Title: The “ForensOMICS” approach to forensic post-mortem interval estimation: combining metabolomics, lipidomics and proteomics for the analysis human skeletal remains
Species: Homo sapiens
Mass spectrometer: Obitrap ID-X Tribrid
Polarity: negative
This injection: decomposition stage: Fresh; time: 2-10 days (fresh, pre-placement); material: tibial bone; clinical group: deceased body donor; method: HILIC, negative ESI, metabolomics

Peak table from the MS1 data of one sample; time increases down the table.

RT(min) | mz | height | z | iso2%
6.13 | 514.891 | 1.1e5 | - | -
6.13 | 1065.206 | 3.6e4 | - | -
6.14 | 943.199 | 7.6e4 | 1 | 61
6.14 | 941.201 | 7.5e4 | - | -
6.14 | 942.201 | 7.3e4 | - | -
6.14 | 640.419 | 3.4e4 | 1 | -
6.15 | 606.321 | 4.4e4 | - | -
6.15 | 1066.208 | 4.3e4 | 1 | 53
6.16 | 968.220 | 1.1e5 | 1 | 76
6.16 | 516.836 | 3.6e4 | - | -
6.17 | 703.512 | 5.7e4 | - | -
6.17 | 1019.216 | 3.7e4 | 1 | 60
6.18 | 744.552 | 4.2e4 | - | -
6.19 | 517.297 | 8.4e4 | - | -
6.19 | 374.905 | 7.7e4 | - | -
6.19 | 684.337 | 6.4e4 | - | -
6.19 | 557.451 | 5.7e4 | 1 | -
6.20 | 575.429 | 4.4e4 | - | -
6.20 | 704.515 | 3.1e4 | - | -
6.21 | 530.432 | 4.8e4 | 1 | 47
6.21 | 697.523 | 4.5e4 | - | -
6.22 | 540.461 | 8.2e4 | 1 | -
6.22 | 718.852 | 3.5e4 | - | -
6.23 | 504.863 | 3.5e4 | - | -
6.23 | 845.414 | 3.3e4 | - | -
6.26 | 727.387 | 5.6e4 | 1 | -
6.26 | 572.850 | 3.6e4 | - | -
6.27 | 512.876 | 3.0e4 | - | -
6.28 | 735.562 | 7.8e4 | - | -
6.28 | 570.471 | 5.5e4 | 1 | -
6.28 | 844.412 | 3.8e4 | - | -
6.28 | 560.442 | 3.2e4 | - | -
6.29 | 446.904 | 1.1e5 | - | -
6.29 | 560.346 | 9.9e4 | - | -
6.29 | 726.384 | 9.2e4 | - | -
6.29 | 578.866 | 6.8e4 | - | -
6.29 | 436.875 | 3.9e4 | - | -
6.29 | 456.250 | 3.6e4 | - | -
6.29 | 484.328 | 3.0e4 | - | -
6.30 | 706.596 | 1.5e5 | 1 | -
